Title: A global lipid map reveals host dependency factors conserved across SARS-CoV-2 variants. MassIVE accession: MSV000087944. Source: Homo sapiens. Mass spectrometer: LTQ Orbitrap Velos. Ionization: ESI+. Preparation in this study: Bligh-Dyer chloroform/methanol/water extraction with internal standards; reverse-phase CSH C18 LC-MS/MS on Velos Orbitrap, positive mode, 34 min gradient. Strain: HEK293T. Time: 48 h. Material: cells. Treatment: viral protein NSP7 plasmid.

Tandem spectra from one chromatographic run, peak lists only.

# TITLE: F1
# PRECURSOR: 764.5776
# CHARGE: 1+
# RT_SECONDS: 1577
ProductMz    Int. %
-------------------
 465.4565        42
 467.4189        48
 491.4144        56
 493.4084       100
 519.4689        37
 521.4501        59
 549.5110        75
 745.6091        59
 746.5817        87
 747.6724        37
END

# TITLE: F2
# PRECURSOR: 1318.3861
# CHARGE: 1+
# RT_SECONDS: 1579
ProductMz    Int. %
-------------------
 643.4165        82
 710.8509        32
 723.0040        92
 841.6988        25
 996.1525        54
1027.1943        40
1117.1868        46
1231.6669       100
1273.2772        25
1301.1056        29
END

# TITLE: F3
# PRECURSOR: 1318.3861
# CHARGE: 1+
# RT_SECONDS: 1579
ProductMz    Int. %
-------------------
 337.1711        25
 761.0339        18
 902.3610        40
1035.6832        18
1039.9834        19
1260.3628        36
1273.9840        40
1274.8995        16
1295.9663        48
1300.4382       100
END

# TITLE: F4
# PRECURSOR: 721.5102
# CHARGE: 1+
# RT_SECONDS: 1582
ProductMz    Int. %
-------------------
 184.1024       100
 364.3443        31
 397.2231        56
 437.2415        76
 595.3635        65
 597.5650        37
 661.6518        49
 663.6375        53
 702.6721        64
 703.6167        90
END

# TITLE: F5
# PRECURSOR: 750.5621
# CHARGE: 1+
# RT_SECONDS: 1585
ProductMz    Int. %
-------------------
 364.3733        38
 390.3322        53
 626.6078        99
 663.6296        42
 665.4992        38
 668.3333        41
 692.5922        66
 707.5377        95
 731.8453        53
 732.8455       100
END

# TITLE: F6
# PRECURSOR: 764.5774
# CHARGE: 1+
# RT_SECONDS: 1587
ProductMz    Int. %
-------------------
 493.5509        25
 495.4513        20
 521.5450        30
 523.6229        10
 549.5532        19
 577.6179         9
 706.6970         9
 745.7545        60
 746.6861       100
 747.7306         9
END

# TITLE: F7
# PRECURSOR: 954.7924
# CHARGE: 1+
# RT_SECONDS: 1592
ProductMz    Int. %
-------------------
 504.4017        16
 672.5117         7
 690.6021        32
 718.5995         7
 771.8900         9
 894.6467        23
 895.7435        17
 896.7753         7
 937.1627         8
 954.7854       100
END

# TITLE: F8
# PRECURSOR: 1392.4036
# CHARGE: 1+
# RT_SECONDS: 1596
ProductMz    Int. %
-------------------
 887.7805        34
1136.8345        47
1307.7131        66
1334.0458       100
1335.5546        59
1350.0624        45
1357.0938        34
1363.2291        33
1375.0138        43
1376.2954        33
END

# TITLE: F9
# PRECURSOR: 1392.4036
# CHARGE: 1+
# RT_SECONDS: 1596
ProductMz    Int. %
-------------------
 683.5314        24
 802.4891        25
 872.6273        22
 895.9453        22
1029.9858        29
1332.3361        29
1336.1863        32
1349.2238        37
1374.1426       100
1375.1628        24
END

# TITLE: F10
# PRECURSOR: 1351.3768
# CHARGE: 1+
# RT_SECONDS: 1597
ProductMz    Int. %
-------------------
 784.0085        23
1002.7022        45
1012.0180        21
1163.8893        28
1262.0469        21
1273.1050        25
1291.3291        36
1293.2086        27
1333.1586       100
1334.1448        26
END

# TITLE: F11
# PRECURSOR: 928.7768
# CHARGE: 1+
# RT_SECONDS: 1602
ProductMz    Int. %
-------------------
 504.4261         8
 617.5676         8
 643.6129        27
 644.5567        11
 664.5889        21
 745.7468        10
 868.8470        12
 869.7571        11
 910.7549       100
 911.8575        17
END

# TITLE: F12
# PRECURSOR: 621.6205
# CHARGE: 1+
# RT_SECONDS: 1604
ProductMz    Int. %
-------------------
 169.1339        44
 183.1795        28
 225.2476        47
 263.2068        33
 281.3516        51
 297.2809        41
 338.3763        50
 353.3723        27
 381.4610        59
 603.6854       100
END

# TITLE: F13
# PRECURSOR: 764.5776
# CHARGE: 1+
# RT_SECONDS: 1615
ProductMz    Int. %
-------------------
 493.4493        20
 508.5305        16
 623.5001        29
 663.5761        18
 679.6002        23
 706.6768        15
 721.6522        14
 745.6194        39
 746.6760       100
 747.5398        21
END

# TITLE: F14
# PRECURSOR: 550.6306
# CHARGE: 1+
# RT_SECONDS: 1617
ProductMz    Int. %
-------------------
 549.5256         3
 549.6118         1
 550.4703         1
 550.5425         6
 550.6315       100
END

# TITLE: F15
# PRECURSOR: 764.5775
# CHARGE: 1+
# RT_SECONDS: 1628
ProductMz    Int. %
-------------------
 596.5589        18
 597.5125        16
 623.5240        24
 663.6074        26
 682.4118        18
 705.5474        37
 706.6822       100
 721.6741        32
 745.6930        64
 746.6479        95
END

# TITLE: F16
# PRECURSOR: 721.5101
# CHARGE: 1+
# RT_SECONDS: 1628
ProductMz    Int. %
-------------------
 184.1071        80
 387.4518        29
 397.3552        57
 623.5743        35
 639.2277        31
 639.8650        58
 653.2780        35
 663.7103        63
 702.8170        38
 703.6901       100
END

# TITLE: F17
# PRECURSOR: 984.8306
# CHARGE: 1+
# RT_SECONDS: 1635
ProductMz    Int. %
-------------------
 728.6192         1
 731.2845         1
 732.5543         2
 773.5693         1
 924.9033         1
 926.5873         2
 938.7409         2
 965.9869         3
 966.9047         3
 984.8282       100
END

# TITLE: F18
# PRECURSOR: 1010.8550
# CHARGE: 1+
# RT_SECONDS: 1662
ProductMz    Int. %
-------------------
 504.4279        58
 728.7592        25
 746.7741       100
 825.6210        16
 827.9319        30
 949.9311        17
 950.9753        28
 951.8757        30
 953.0655        38
 993.1255        24
END

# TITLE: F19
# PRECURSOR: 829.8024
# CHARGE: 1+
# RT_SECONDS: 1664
ProductMz    Int. %
-------------------
  95.0861         8
 109.1019         5
 123.1176         3
 225.2228        13
 272.2983         9
 299.2602         3
 523.4755        42
 524.4786         4
 570.5510       100
 571.5540         9
END

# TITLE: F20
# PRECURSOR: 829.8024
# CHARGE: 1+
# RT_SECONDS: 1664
ProductMz    Int. %
-------------------
 523.8477       100
 570.5004        89
 571.2961        53
 812.8315         8
END

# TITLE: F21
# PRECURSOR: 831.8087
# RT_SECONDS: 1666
ProductMz    Int. %
-------------------
 523.5884        10
 524.6213        24
 525.5999        16
 570.6329        34
 571.6836       100
 572.6619        86
 813.8590         4
 814.8629         8
END

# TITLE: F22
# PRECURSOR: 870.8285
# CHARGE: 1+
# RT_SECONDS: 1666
ProductMz    Int. %
-------------------
 545.3468        11
 569.6799         9
 588.5307         8
 597.5972        12
 637.6898         9
 810.8401        11
 812.6917        11
 828.6692         8
 852.3690        20
 870.8189       100
END

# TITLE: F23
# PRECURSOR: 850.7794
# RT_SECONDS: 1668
ProductMz    Int. %
-------------------
 549.5497        43
 550.5488       100
 551.5283        39
 575.5589        19
 576.5532        51
 577.5624        45
 578.5862        58
 579.5803        28
 604.6051        25
 832.7750        30
END

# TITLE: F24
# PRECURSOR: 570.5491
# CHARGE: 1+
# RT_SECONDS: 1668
ProductMz    Int. %
-------------------
 123.1532         6
 135.0930        11
 137.1062         5
 149.1590         9
 172.2173         5
 207.2364         4
 225.2093        53
 271.3015         9
 272.3425       100
 299.2974        14
END

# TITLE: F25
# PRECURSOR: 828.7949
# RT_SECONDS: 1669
ProductMz    Int. %
-------------------
 523.5937        28
 545.5834        50
 546.5439        18
 549.6015        15
 569.6758        82
 571.5941       100
 572.5821        38
 573.5977        26
 599.6055        65
 600.5972        28
END

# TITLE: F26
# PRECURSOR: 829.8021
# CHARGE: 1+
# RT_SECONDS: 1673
ProductMz    Int. %
-------------------
 523.5273        15
 524.5252        23
 569.7451         3
 570.6357        59
 571.5918       100
 572.5118         7
 573.5480         9
 574.5417         4
 575.5266         3
 813.8746         5
END

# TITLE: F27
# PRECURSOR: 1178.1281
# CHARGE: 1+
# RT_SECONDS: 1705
ProductMz    Int. %
-------------------
 130.8667         1
 130.9039         6
 130.9408         1
 130.9780         1
 131.0153         6
 131.0523         1
 131.0895         1
 131.1267         2
1160.1172         1
1178.1283       100
END

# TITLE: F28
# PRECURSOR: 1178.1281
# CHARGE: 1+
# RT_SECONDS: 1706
ProductMz    Int. %
-------------------
 841.0541        71
 842.0962        20
 914.1315        11
1160.3976       100
1161.3916        55
1162.3657        26
END

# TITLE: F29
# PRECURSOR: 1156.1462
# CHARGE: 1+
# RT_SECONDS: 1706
ProductMz    Int. %
-------------------
 268.3015         9
 338.3074        24
 339.3106         6
 605.6017       100
 606.6048        56
1156.1431         2
END

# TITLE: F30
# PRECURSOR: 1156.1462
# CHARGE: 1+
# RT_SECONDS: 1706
ProductMz    Int. %
-------------------
 268.3386         6
 338.3618        18
 587.7174         3
 605.6434       100
 606.3061        63
1138.2434        12
END

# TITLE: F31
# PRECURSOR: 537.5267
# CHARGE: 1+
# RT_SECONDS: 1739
ProductMz    Int. %
-------------------
  99.0605        11
 127.1400        17
 141.1420        22
 155.1579        28
 169.1268        23
 183.2376        11
 225.2160        34
 239.2816        17
 281.2518       100
 297.3037        40
END

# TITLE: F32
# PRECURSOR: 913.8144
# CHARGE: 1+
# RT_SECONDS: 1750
ProductMz    Int. %
-------------------
 600.5757        16
 601.5849        13
 602.6034        11
 627.6277        37
 628.6309       100
 629.6046        68
 630.6050        33
 631.6135        19
 656.6334        24
 657.6400        15
END

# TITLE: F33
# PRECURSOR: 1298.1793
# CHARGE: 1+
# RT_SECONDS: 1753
ProductMz    Int. %
-------------------
  91.0508        68
 266.1389        64
 300.9811        65
 313.6782       100
 412.3310        62
 546.1066        60
 557.0887        68
 685.3105        63
 721.4093        59
 954.2664        66
END

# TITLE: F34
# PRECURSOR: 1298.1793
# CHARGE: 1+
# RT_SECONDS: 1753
ProductMz    Int. %
-------------------
 964.0442         2
1208.3142         2
1249.9410         3
1252.1138         2
1268.0533         6
1280.2885        14
1281.3029         5
1282.2401         5
1283.2131         3
1298.1803       100
END

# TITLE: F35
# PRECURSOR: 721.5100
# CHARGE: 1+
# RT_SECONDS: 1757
ProductMz    Int. %
-------------------
 184.1031        75
 364.4135        45
 397.3698        66
 409.4211        31
 437.3424        38
 623.5093        33
 661.4287       100
 684.8895        31
 702.7675        45
 703.8220        89
END

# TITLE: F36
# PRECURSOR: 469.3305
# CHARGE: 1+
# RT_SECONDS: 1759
ProductMz    Int. %
-------------------
 171.0572         4
 283.3337         4
 329.2987       100
 352.8295         4
 387.2248        11
 409.2874         7
 411.2972        16
 427.5008         3
 451.5199         9
 452.2582         5
END

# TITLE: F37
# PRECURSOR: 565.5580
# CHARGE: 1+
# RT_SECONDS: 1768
ProductMz    Int. %
-------------------
 127.1340        25
 141.1566        30
 155.1927        30
 239.2984        22
 253.2442        43
 281.3242        47
 291.3458        27
 297.3031        70
 309.2658       100
 325.2946        24
END

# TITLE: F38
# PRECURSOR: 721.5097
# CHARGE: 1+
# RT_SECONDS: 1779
ProductMz    Int. %
-------------------
 184.1589        60
 353.3051        23
 397.2809        54
 415.2096        25
 437.2910        45
 639.4269        41
 661.3725        81
 663.6210        77
 703.0565        37
 703.8536       100
END

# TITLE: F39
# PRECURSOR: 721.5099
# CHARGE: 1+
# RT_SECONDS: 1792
ProductMz    Int. %
-------------------
 184.0565       100
 364.2327        37
 397.4111        64
 437.3479        45
 636.5212        48
 639.2928        56
 661.6846        49
 663.5245        68
 702.8753        72
 703.7625        73
END

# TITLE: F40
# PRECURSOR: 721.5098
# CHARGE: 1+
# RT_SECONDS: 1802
ProductMz    Int. %
-------------------
 184.0875        62
 397.3302        20
 437.2585        29
 603.4138        24
 661.4984        65
 663.4412       100
 665.0801        24
 702.8937        32
 703.7596        29
 704.5202        21
END

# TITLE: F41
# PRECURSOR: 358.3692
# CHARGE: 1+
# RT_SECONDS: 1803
ProductMz    Int. %
-------------------
  88.0676        16
 134.9583         8
 242.1648        11
 268.2272         8
 272.2208        19
 275.9948         9
 285.3052        17
 313.3112        17
 339.3788       100
 341.3047        20
END

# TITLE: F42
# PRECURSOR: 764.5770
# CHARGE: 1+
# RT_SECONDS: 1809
ProductMz    Int. %
-------------------
 623.6443        22
 663.3764        13
 679.5269        22
 696.0490        13
 703.9178        12
 704.6531        28
 706.3820        20
 721.8548        14
 745.6684        22
 746.6290       100
END

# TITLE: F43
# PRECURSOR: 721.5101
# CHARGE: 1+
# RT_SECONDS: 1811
ProductMz    Int. %
-------------------
 184.0293       100
 365.3619        37
 397.3790        49
 437.3016        43
 636.2651        59
 639.2596        74
 653.2347        38
 663.5066        93
 703.0040        46
 703.6652        65
END

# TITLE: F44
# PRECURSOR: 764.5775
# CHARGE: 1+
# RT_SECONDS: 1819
ProductMz    Int. %
-------------------
 485.3771        10
 663.5641        16
 679.8367        30
 683.3668        16
 696.3687        19
 704.7092        31
 705.6018         9
 745.7758        45
 746.6956       100
 747.6469        21
END

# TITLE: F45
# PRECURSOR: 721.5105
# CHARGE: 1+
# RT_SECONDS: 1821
ProductMz    Int. %
-------------------
 184.0367        37
 364.4382        57
 365.3835        37
 437.2831        65
 540.4875        34
 636.5176        46
 639.4023       100
 663.6930        63
 702.9982        35
 703.8024        35
END

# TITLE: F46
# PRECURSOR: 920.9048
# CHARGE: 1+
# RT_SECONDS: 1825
ProductMz    Int. %
-------------------
 668.5150         8
 788.1899         6
 838.7235         5
 860.5330         9
 861.9430         5
 878.9961         7
 890.7165         8
 903.0338        10
 903.8699         9
 920.9115       100
END

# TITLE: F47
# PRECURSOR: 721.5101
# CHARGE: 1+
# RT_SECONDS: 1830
ProductMz    Int. %
-------------------
 184.1078       100
 397.3152        46
 437.2089        55
 597.7274        33
 639.4974        54
 661.4820        55
 663.5667        81
 702.9154        47
 703.8463        71
 704.5845        57
END

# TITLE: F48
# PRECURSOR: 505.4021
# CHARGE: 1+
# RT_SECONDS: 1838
ProductMz    Int. %
-------------------
 341.0186        18
 365.2859        25
 420.2263        34
 423.1860        63
 437.2190        62
 444.8219        24
 445.4478        22
 447.2263        49
 487.5417       100
 488.5041        66
END

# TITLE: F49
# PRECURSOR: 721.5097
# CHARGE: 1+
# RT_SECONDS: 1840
ProductMz    Int. %
-------------------
 183.9888        88
 397.3333        53
 469.2429        47
 597.4470        35
 636.2719        76
 639.2589        65
 653.2115       100
 660.7118        39
 663.5227        50
 703.4465        85
END

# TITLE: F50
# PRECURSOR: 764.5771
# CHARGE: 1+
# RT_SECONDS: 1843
ProductMz    Int. %
-------------------
 614.5846        14
 663.5003        21
 679.3074        20
 682.3854        29
 696.3737        12
 704.3569        16
 705.3171        12
 706.3786        23
 745.7600        69
 746.6660       100
END

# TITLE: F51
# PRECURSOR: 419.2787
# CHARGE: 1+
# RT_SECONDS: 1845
ProductMz    Int. %
-------------------
 149.0016         8
 255.0452        65
 268.9572       100
 275.1940        13
 293.2601        11
 301.3695         9
 336.8478        30
 359.3115         8
 401.4084        19
 402.3499        10
END

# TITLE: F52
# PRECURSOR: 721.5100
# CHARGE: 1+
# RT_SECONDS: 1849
ProductMz    Int. %
-------------------
 183.9812       100
 437.3354        97
 581.4069        34
 603.4172        38
 639.0790        80
 653.0090        84
 661.3448        68
 663.4440        81
 702.5959        41
 703.7328        41
END

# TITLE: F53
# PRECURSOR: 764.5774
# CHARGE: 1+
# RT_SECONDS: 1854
ProductMz    Int. %
-------------------
 623.5281        12
 663.7074        14
 679.5486        11
 682.5773        17
 683.4407        13
 704.5122        12
 706.6212        12
 745.6884        13
 746.7330       100
 747.6489        17
END

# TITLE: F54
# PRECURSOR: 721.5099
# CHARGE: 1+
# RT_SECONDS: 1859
ProductMz    Int. %
-------------------
 184.0648        53
 383.2103        38
 397.1374        34
 437.2769        41
 611.2750        33
 623.5652        31
 639.1342       100
 661.2302        90
 663.7376        54
 703.8932        69
END

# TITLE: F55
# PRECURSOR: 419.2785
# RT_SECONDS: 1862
ProductMz    Int. %
-------------------
 255.0147        85
 269.0075       100
 275.1868        12
 293.2187        11
 336.3398         9
 337.2513        28
 359.3206        11
 363.2988         8
 383.3871        11
 401.2747        14
END

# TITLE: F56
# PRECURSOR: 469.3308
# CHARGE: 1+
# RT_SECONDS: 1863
ProductMz    Int. %
-------------------
 171.0461         4
 302.2375         2
 326.9602         4
 329.1720       100
 329.7935         3
 384.2020         4
 387.1281        25
 409.2260         4
 411.1420        14
 451.3948         4
END

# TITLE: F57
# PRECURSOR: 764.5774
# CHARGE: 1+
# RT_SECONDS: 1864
ProductMz    Int. %
-------------------
 508.2628        18
 679.4335        14
 681.9495        12
 682.7168        11
 704.5551        20
 705.4898        25
 706.4227        22
 745.6920        34
 746.7184       100
 747.5754        17
END

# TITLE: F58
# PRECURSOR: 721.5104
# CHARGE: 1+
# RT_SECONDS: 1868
ProductMz    Int. %
-------------------
 184.1278        28
 364.3734        40
 397.3790        47
 437.1898        28
 581.4623        42
 623.4310        28
 639.3088        61
 653.3515        37
 661.7382        52
 663.6108       100
END

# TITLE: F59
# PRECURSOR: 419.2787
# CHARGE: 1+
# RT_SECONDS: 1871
ProductMz    Int. %
-------------------
 255.0369        56
 269.0081       100
 275.2415        10
 293.2595         7
 331.3859         6
 337.3155        27
 351.0990        12
 361.3129         7
 400.3972         8
 401.4482        17
END

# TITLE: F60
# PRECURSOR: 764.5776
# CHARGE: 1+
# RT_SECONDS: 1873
ProductMz    Int. %
-------------------
 597.5233        24
 663.5285        22
 679.5957        26
 682.2333        31
 683.2776        33
 695.6815        22
 704.6445        20
 706.5480        26
 745.6240        26
 746.6181       100
END
